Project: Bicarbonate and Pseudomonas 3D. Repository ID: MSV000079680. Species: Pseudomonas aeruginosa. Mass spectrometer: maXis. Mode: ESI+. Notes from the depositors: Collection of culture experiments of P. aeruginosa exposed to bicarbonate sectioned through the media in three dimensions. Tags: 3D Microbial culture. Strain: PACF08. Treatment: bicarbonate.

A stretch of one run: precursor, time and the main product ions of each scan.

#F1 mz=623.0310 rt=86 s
        mz    rel_int
=====================
   86.9810         44
  182.9694         27
  203.0614         35
  243.0174         33
  285.9506         40
  301.1316         34
  306.1470         49
  307.0589         66
  312.1198         34
  313.0475         52
  325.2735         31
  331.9456         49
  369.8036         28
  393.9735         36
  394.9763         31
  413.9784         41
  414.9674         36
  416.9620         30
  442.4902         37
  445.3381         40
  448.1362         42
  454.8644         31
  477.1112         40
  478.0538         78
  485.1117         33
  485.1992         27
  496.0079         48
  524.8270         29
  530.0632         41
  540.0064        100
  542.0286         31
  581.1772         25
  599.5197         30
  612.2701         42
  617.9346         28
  623.0394         69

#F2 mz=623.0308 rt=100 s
        mz    rel_int
=====================
  164.9204         56
  243.0826         54
  290.9404         40
  327.9572         36
  329.1750         35
  360.8414         76
  363.7244         32
  370.9667         65
  392.7988         62
  393.9790         55
  394.0289         45
  428.8532         46
  437.0839         47
  442.0348         74
  455.9846         56
  468.7642         56
  469.3842         82
  473.1296         62
  477.9759         50
  478.0063        100
  480.7481         92
  491.1769         60
  495.8178         67
  500.0271         91
  504.9463         49
  532.8588         55
  540.0065         60
  540.0962         72
  558.0164         55
  558.1264         51
  559.0331         40
  575.1219         82
  592.4835         72
  617.9893         36
  620.4377         44
  623.0256         58

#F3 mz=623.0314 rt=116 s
        mz    rel_int
=====================
  112.0533         40
  167.9644         38
  229.0657         27
  241.1001         24
  248.9878         26
  284.9634         32
  308.2480         34
  314.8933         35
  351.9655         12
  358.8656         36
  364.2098         32
  373.9551         26
  393.9686         40
  404.8384         45
  413.9802         37
  414.2715         36
  415.9927         24
  436.0373         24
  448.9742         29
  459.0373         24
  472.8184         29
  472.9438         19
  475.9973         43
  477.9759         18
  478.0237         62
  504.7855         35
  540.0067        100
  558.0186         60
  558.0936         23
  575.1791         38
  588.2286         22
  590.2455         50
  623.0363         65

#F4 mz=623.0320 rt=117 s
        mz    rel_int
=====================
  136.0602         36
  190.0572         60
  197.2489         51
  246.9282         53
  247.9350         45
  254.9258         60
  270.9726         48
  293.9317         37
  294.9925         38
  296.0826         35
  305.2367         53
  329.9942         66
  331.9506         39
  340.9562         41
  341.1801         39
  352.0376         41
  353.9600         92
  356.2083         49
  384.2576         34
  388.8378         35
  396.9423         72
  413.7861         63
  457.6670         51
  462.9124         50
  465.2591         51
  476.9899         43
  504.8748         67
  512.9193         62
  540.0056         40
  554.6334         34
  558.0185        100
  559.0237         36
  569.0127         35
  579.2097         33
  604.0256         33
  623.0298         57

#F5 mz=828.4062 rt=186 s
        mz    rel_int
=====================
   82.9449          8
   86.0972         10
  152.0571          8
  242.1493         17
  258.1048          7
  267.1904          8
  276.1193          7
  277.1294         11
  278.1595         12
  292.9648          8
  323.2122          9
  324.1098          7
  341.1418         21
  341.2124         16
  342.2165          8
  355.1700          8
  391.1462          8
  453.1750          7
  470.1298          7
  471.1776          7
  486.2819          8
  488.1978        100
  489.2030         30
  490.2037         17
  525.1601          7
  537.0658          7
  542.6032          7
  563.2807          7
  586.1962          7
  587.2676         21
  588.2687         26
  641.3369          7
  655.7485          8
  662.7149          8
  671.8135          8
  682.3552          7

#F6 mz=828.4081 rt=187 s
        mz    rel_int
=====================
  112.0533         10
  144.0673          9
  213.1082          8
  228.1371          9
  242.1513         17
  276.1245         13
  278.1164          9
  278.1429         10
  306.1126         10
  306.1926          8
  341.1476         16
  341.2249         13
  342.1392          9
  407.2338          8
  440.2190          8
  443.6916          8
  451.4080         12
  454.7971         10
  456.2353          8
  484.2064         12
  488.1972        100
  488.2782         11
  489.2057         14
  582.1366          8
  587.2723         14
  596.2347          9
  603.4935          9
  619.2651          8
  622.3259          8
  643.3470          9
  682.3597         11
  748.9877          8
  811.3983         11
  813.3982          8
  819.6234          8
  828.4114         12

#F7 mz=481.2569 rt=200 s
        mz    rel_int
=====================
   86.0990         10
   87.0979         11
  110.0762         12
  120.0800         11
  124.0379         12
  136.0784         13
  141.0673         11
  143.0816         12
  145.0974         14
  164.0511         13
  171.1507         14
  173.0909         11
  195.0912         10
  203.1182         14
  209.1109         12
  223.2130         10
  226.9257         12
  228.1070         14
  269.1237         12
  289.9579         13
  298.0628         15
  317.1513         14
  321.0786         16
  328.9082         13
  332.8638         11
  341.1287         14
  342.1501         11
  351.0648         12
  365.1018         14
  390.0617         12
  399.8584         13
  424.1570         14
  433.2442         12
  435.0749         11
  444.2525         11
  481.2615        100

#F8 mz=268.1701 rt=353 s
        mz    rel_int
=====================
   77.0399         10
   87.9925          8
  105.0360         10
  113.0592          8
  119.0894          9
  121.0278          9
  122.9577         10
  123.0811         10
  130.0669         17
  141.0649         10
  144.0983         10
  145.0531         33
  146.0577         10
  152.0556         10
  154.0659         13
  156.9724          9
  159.0692         56
  161.0682          8
  167.0675         14
  170.0628          9
  172.0793         17
  173.0822          9
  181.0735         11
  183.0669         34
  184.0748         32
  185.0814         10
  196.0771         43
  197.0837         17
  206.9807          9
  209.0812         10
  210.0903        100
  211.0967         24
  224.1056         13
  226.1239          8
  237.0982          9
  268.1696         38

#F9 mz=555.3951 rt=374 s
        mz    rel_int
=====================
   96.9198          7
  126.0452          9
  152.0583          6
  166.0971          7
  170.9793          8
  172.0753          5
  200.0817          6
  214.1194          6
  224.8766          5
  226.9799          8
  235.1286          8
  237.1170          6
  270.1846         19
  271.1779          8
  272.2009         30
  273.1402          5
  273.1730          5
  273.2026         15
  274.1990          5
  284.2020        100
  285.2068         28
  285.2458          6
  289.1703          6
  291.1375          6
  294.1776          6
  357.2263          7
  370.1867          7
  405.1910          6
  415.1343          7
  416.1353          7
  417.1780          5
  419.2797          6
  437.8454         11
  440.8244          5
  449.1308          6
  454.1959          9

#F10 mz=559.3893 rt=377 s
        mz    rel_int
=====================
   80.9475         21
  119.9042         19
  142.9457         15
  186.9188         14
  237.1135         11
  244.1187         11
  244.9953         15
  259.1098         11
  264.1770         11
  267.2000         11
  270.1830         24
  272.2002         93
  273.2025         24
  274.2841         12
  277.1722         10
  288.1945        100
  289.2006         22
  293.1677         13
  293.2130         15
  307.1862         14
  307.2158         13
  317.1510         11
  318.8385         14
  319.2610         12
  322.9833         17
  324.2062         11
  324.8973         14
  349.0045         13
  353.0900         12
  360.9282         12
  419.2057         11
  425.0580         12
  438.1483         13
  445.1956         13
  448.9867         11
  496.2959         11

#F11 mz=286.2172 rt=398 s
        mz    rel_int
=====================
   77.0347          3
  105.0664          5
  106.0630          3
  110.9744          3
  120.0459          3
  124.0358          4
  127.9851          4
  130.0640          7
  131.0936          3
  135.9537          4
  145.0518          4
  146.0576          6
  147.0645          3
  151.1428          3
  159.0682         71
  160.0724          8
  161.0784          6
  167.0700          3
  168.0821         10
  172.0764         65
  172.9571          3
  173.0863         17
  175.0654         18
  184.0767         51
  185.0825         29
  186.0546         13
  186.0936         10
  187.0951          5
  188.0697          8
  198.0938         12
  200.1035          6
  217.2048          3
  229.2404          3
  284.1993         18
  284.2427          4
  286.2171        100

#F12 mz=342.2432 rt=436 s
        mz    rel_int
=====================
  105.0367         31
  106.0917         25
  126.9819         12
  130.0375         14
  132.0490         12
  133.0995         11
  146.0581         16
  155.0732         11
  158.0657         13
  159.0688         50
  160.0682         13
  162.0553         20
  163.0734         22
  165.1709         13
  172.0751         65
  173.0848         22
  175.0594         22
  175.0869         13
  181.0924         12
  183.0654         13
  184.0750         21
  186.0531         11
  186.0961         12
  188.0670         10
  188.1031         10
  196.0755         13
  198.0953         12
  203.0986         10
  211.1010         17
  224.1110         10
  238.1372         11
  244.1398         14
  245.1348         10
  296.3001         14
  300.2015         11
  342.2443        100

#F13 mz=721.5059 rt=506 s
        mz    rel_int
=====================
   83.0844         12
   99.1199         14
  121.1001         10
  127.0424         10
  135.0836         10
  136.1183         11
  160.9245         10
  171.0624         11
  171.1402         11
  172.1378         12
  181.1598         16
  184.0736         46
  209.1945         11
  239.0990         11
  257.0993         11
  337.2083         11
  337.2594         12
  341.1803         11
  346.2031         10
  347.2514         16
  349.2776         12
  350.2715         12
  377.2646         18
  391.2923         10
  392.3081         11
  395.2746         18
  399.2310         10
  415.3405         10
  420.2812         11
  421.2679         11
  433.2445         10
  501.7758         11
  578.5181         19
  603.2787         11
  627.5535         14
  721.5121        100

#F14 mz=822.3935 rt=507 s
        mz    rel_int
=====================
  184.0747         35
  185.0754         10
  222.0090         12
  223.1508         12
  225.1238         15
  264.8399         10
  268.1725         10
  270.0149         10
  278.1827         14
  295.2932         15
  308.9396         10
  309.0619         12
  324.2243         12
  349.2610         10
  351.1507         14
  378.3193         12
  415.6889         15
  419.2731         10
  421.2923         11
  427.2824         12
  428.2321         12
  439.4186         10
  441.3010         13
  450.7747         10
  474.2721         10
  478.7674         13
  672.3391         11
  705.5242         11
  711.5402         12
  731.4389         11
  733.2947         12
  740.3847         10
  748.8082         13
  820.4105         17
  820.7107         12
  822.3907        100

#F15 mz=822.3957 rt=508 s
        mz    rel_int
=====================
  142.1224         13
  164.9289         11
  184.0746         31
  214.0031         13
  250.0400          9
  263.0995         12
  272.1096         11
  280.8182         12
  321.2368         17
  322.0200          9
  329.0529         13
  337.2049         11
  339.0836          9
  365.2695         10
  377.2594         17
  380.3521         13
  393.2762         10
  393.3078         11
  394.2347         10
  399.1598         11
  421.4192         11
  435.2953          9
  439.2648         11
  444.2322         10
  449.1839         12
  524.1725         11
  532.1486         13
  537.1353         11
  571.4485         11
  609.2797         10
  609.3925         11
  625.5041         11
  663.4679         11
  696.7719         10
  709.2520         11
  822.3928        100

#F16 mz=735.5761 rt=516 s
        mz    rel_int
=====================
   90.9804          4
  132.1061          5
  166.0944          4
  184.0225          6
  184.0744         35
  199.0735          8
  204.0856          4
  227.1940          4
  303.0427          5
  312.2046          5
  336.2011          4
  347.2544          5
  354.2157          5
  356.2875          4
  362.8724          4
  375.2762          7
  377.2609          6
  377.2908          6
  378.2741          5
  378.3237          5
  378.9123          4
  379.2272          8
  379.2832        100
  380.2863         55
  381.2930          6
  382.3900          4
  382.4716          4
  391.2919          4
  425.2799          6
  427.2745          4
  435.3108          5
  466.5210          4
  475.2816          4
  529.7393          4
  591.5341         10
  724.4085          4

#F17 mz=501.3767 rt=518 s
        mz    rel_int
=====================
   86.0936         13
  101.0509         10
  123.1143         10
  133.1018         14
  134.1059         17
  135.1137         15
  137.1313         13
  149.0922         12
  149.1335         11
  150.1060         12
  151.1062         13
  165.1121         12
  184.0764         10
  184.9540         11
  189.1241         10
  193.1804         10
  198.0987         10
  201.0951         15
  205.0750         11
  224.1467         10
  239.0522         14
  241.0664         11
  276.0485         15
  294.1365         12
  301.1390         14
  307.2615         10
  315.2366         12
  333.2404         18
  361.2611         13
  366.2882         11
  368.2538         10
  399.3344         12
  403.2246         13
  454.0346         13
  465.2209         14
  501.3823        100

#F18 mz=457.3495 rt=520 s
        mz    rel_int
=====================
  125.1006          9
  132.1037          6
  137.0777          6
  147.1158          8
  149.0557          8
  149.1383          8
  151.1452          9
  179.1794          8
  182.9938          7
  189.0994          9
  216.0842          6
  225.1119          8
  232.1720          7
  235.9032          6
  243.1323          9
  251.0844          7
  251.1474          7
  253.0663          7
  274.2284          7
  297.0481          7
  325.2094          6
  336.6974          7
  339.2957          7
  342.1724          7
  347.2838          7
  352.3997          7
  381.2478          8
  382.2809          7
  387.2874          8
  428.3350          8
  431.2154          7
  449.9311          6
  452.4687          6
  455.3753          9
  455.4969          8
  457.3498        100

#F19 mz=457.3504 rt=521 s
        mz    rel_int
=====================
   91.0524          7
   97.0313         10
  125.0650          8
  157.1270          9
  165.1299         11
  167.0487          9
  170.9922          8
  179.1448         10
  183.1121         10
  189.1294          8
  203.0050          7
  213.0937          6
  214.1657          8
  233.1786          8
  236.2360          7
  237.0188         10
  243.0579          7
  245.1511          6
  245.2289          8
  251.2419         10
  257.1013          9
  260.2407          7
  266.2619          7
  277.1526          7
  287.1320          7
  287.1589          6
  303.2605          6
  321.2034          6
  352.3623         14
  365.1818         11
  411.3557          7
  414.2271         11
  421.3698          7
  454.5063          6
  455.2663          9
  457.3474        100

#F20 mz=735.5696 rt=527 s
        mz    rel_int
=====================
   91.9290         13
  111.1190         10
  124.1088         11
  160.8086          9
  175.8400         11
  184.0738        100
  185.0756         15
  198.0483         12
  240.2369          9
  260.0965          8
  265.1798         10
  271.1266         11
  296.1957         10
  297.2743          9
  303.1464         10
  331.2260         18
  338.9078         12
  351.2141          9
  357.2373         10
  371.8251         10
  377.1874         11
  378.3464          9
  379.2850         68
  380.2833         10
  381.2130         15
  393.2169         10
  408.2735         10
  409.1496          9
  416.3134         10
  421.3455          9
  435.3058         16
  455.3146         10
  511.0981         10
  591.5344         15
  599.4913         10
  732.5483          9

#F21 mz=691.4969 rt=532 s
        mz    rel_int
=====================
  117.0937          7
  118.0918          6
  123.9230          7
  127.0627          8
  133.0860          7
  172.1130          7
  182.9968          7
  184.0769          6
  219.0899          6
  239.8461          8
  250.1690          8
  279.2118          8
  291.1920          8
  295.1502          7
  300.2983          7
  331.2491          7
  332.3063          6
  335.2206         12
  336.2280          7
  341.2690          7
  353.2066          8
  361.2690         12
  363.2787          6
  375.2829          6
  377.2662          6
  377.3039          8
  383.2122          8
  409.2104          6
  421.2547          7
  445.2722          7
  544.3650          6
  547.4623          9
  607.4269          6
  688.5068          8
  689.4540          7
  691.5010        100

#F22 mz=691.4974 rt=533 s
        mz    rel_int
=====================
  133.0835          6
  141.8737          7
  142.9436          6
  154.1711          6
  163.1513          6
  172.1199          6
  184.0749         16
  215.9149          6
  255.2690          7
  278.1862          6
  280.1324          6
  282.2791          7
  287.7456          6
  294.1366          7
  300.2085          5
  329.9333          7
  335.2216          6
  336.2966          7
  349.2428          8
  351.2665          6
  357.2826          6
  364.2938          6
  375.2715          6
  377.2682         10
  379.2830          6
  381.2776          6
  393.3354          6
  423.4211          7
  501.2999          6
  550.8116          7
  604.2512          7
  605.5419          6
  689.3802          6
  689.4403          6
  689.4960          6
  691.4988        100

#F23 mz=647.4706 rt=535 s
        mz    rel_int
=====================
   89.0624          7
  126.1344          8
  134.0322          7
  145.1048          8
  178.1433          8
  226.2617          9
  237.1567          9
  241.1961          7
  260.1655          8
  262.1813          7
  264.1967          7
  279.1572         10
  293.1623          7
  307.1814          8
  319.2579         12
  321.1608          7
  321.2392         16
  321.7810          7
  332.2625          7
  333.2270          7
  333.2690         13
  335.2213         20
  335.2572         15
  336.2245         10
  337.0965          9
  349.2761          8
  390.3095          8
  392.3109          8
  414.2760          7
  418.2957          7
  467.3199          7
  472.1492          7
  475.2945          8
  481.3634          8
  645.4347         10
  647.4716        100

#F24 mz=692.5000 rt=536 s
        mz    rel_int
=====================
  149.1359         18
  168.0574         16
  177.0916         20
  184.0753         30
  220.0528         17
  235.1589         17
  264.2775         18
  298.2073         18
  327.3171         17
  331.1221         20
  364.2520         18
  365.2352         19
  367.1066         16
  377.2596         16
  377.2986         21
  378.3001         17
  385.2639         16
  400.1849         19
  405.3325         18
  405.9594         16
  414.2679         23
  415.3286         16
  419.2897         15
  420.1550         16
  450.3868         19
  457.3274         23
  489.2322         16
  492.2000         20
  549.4872         27
  560.3646         20
  577.5350         15
  608.4359         17
  679.4762         22
  681.2338         20
  690.6306         17
  692.5037        100

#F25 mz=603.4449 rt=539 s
        mz    rel_int
=====================
  124.0867          6
  148.9902          9
  163.0623          9
  184.0683          8
  187.0875          9
  188.9846          7
  206.1352          7
  210.9865          7
  243.1664          6
  253.1454          6
  253.2561          7
  269.1468          8
  279.2147          7
  289.1745          7
  297.1097          8
  298.9319          6
  306.2239          7
  308.3355          6
  321.3745          9
  322.2588          9
  331.2578          6
  335.1746          7
  349.2746         10
  358.0800          7
  361.2723          7
  377.2646          7
  383.2765          8
  388.2464          6
  399.1833          7
  407.2142          8
  445.2296          6
  455.3272          6
  493.3029          7
  544.3920          6
  601.4103          7
  603.4441        100

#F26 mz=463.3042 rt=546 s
        mz    rel_int
=====================
   89.0624         10
  107.0870         17
  109.1041         12
  111.0540         10
  126.0674         12
  139.1076         11
  144.1032         10
  173.1329         10
  177.1286         14
  181.0442         10
  208.0375         11
  208.1292         10
  211.2523         12
  224.1288         11
  231.2159         10
  239.0491         11
  242.2839         11
  253.0727         10
  283.1245         10
  309.2773         14
  327.2163         12
  337.1937         14
  343.2101         11
  351.1781         27
  377.3032         11
  393.2326         12
  402.3469         10
  404.2310         10
  405.2827         20
  417.3409         13
  418.2909         10
  461.2421         13
  461.2873         13
  461.3369         20
  461.3682         21
  463.3034        100

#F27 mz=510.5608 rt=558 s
        mz    rel_int
=====================
   81.0729         22
   89.0567         17
  132.1015         16
  142.9482         16
  143.0005         20
  156.1543         19
  175.1237         18
  184.0764         15
  184.8837         17
  199.1071         19
  214.0582         22
  235.1375         17
  240.2646         17
  254.2860         18
  255.9839         20
  265.1798         15
  273.8500         16
  282.3188         36
  283.3298         17
  289.1938         17
  327.3242         23
  332.0740         17
  369.2768         17
  417.2264         22
  433.1577         16
  445.3962         19
  453.2513         21
  467.3240         18
  469.3114         17
  471.2900         15
  489.4344         17
  492.5516         25
  507.3033         16
  508.3247         26
  508.5748         46
  510.5599        100

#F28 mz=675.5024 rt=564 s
        mz    rel_int
=====================
  108.0313         11
  111.1170         13
  123.1166         13
  134.0921         18
  191.1470         12
  205.0979         13
  223.1272         15
  264.2647         14
  280.1125         19
  288.9270         13
  303.1570         12
  319.2651         12
  321.1752         13
  322.2056         12
  335.2149         11
  347.3249         11
  348.2962         18
  348.7007         12
  349.2614         26
  363.2513         11
  366.3074         14
  377.2765         11
  391.3063         12
  395.2458         14
  395.3288         13
  401.2276         11
  403.3127         12
  433.3152         11
  441.1792         12
  505.3939         13
  590.3817         12
  603.6309         12
  631.5190         11
  655.5455         14
  672.4944         12
  675.5023        100

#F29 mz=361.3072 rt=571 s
        mz    rel_int
=====================
   63.0211         12
   95.0831         10
  103.0185         13
  110.1280          6
  111.0854         10
  122.0776         12
  133.0971         15
  147.1133         13
  149.0228        100
  149.0897         15
  151.0304         14
  151.1117          8
  161.1287         13
  165.0942         11
  179.1049         12
  181.0816         12
  187.1609         13
  196.0587         12
  203.1551          9
  245.2227          8
  259.1196         10
  263.2508         12
  271.1723          7
  286.1795         12
  315.2675         12
  317.2435          6
  318.0087          5
  323.2479         13
  325.1878          6
  348.1808          7
  354.9940          5
  359.2198         12
  359.2914         14
  359.3404         13

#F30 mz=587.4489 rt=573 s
        mz    rel_int
=====================
  109.0770         16
  125.1139         13
  139.1123         14
  152.0875         12
  185.0917         16
  189.1868         13
  194.1152         14
  195.1385         17
  196.8723         13
  201.1260         15
  205.0607         13
  206.1380         13
  209.0823         12
  223.0824         12
  225.0820         12
  228.1281         12
  261.1682         12
  268.9967         12
  328.2021         14
  359.2575         13
  370.3622         14
  373.3174         13
  385.0335         13
  385.2545         13
  386.2280         12
  396.2576         14
  418.2228         16
  431.3846         17
  434.2421         13
  438.3941         15
  443.4236         12
  470.2849         13
  472.3001         15
  540.3229         14
  585.4903         12
  587.4469        100
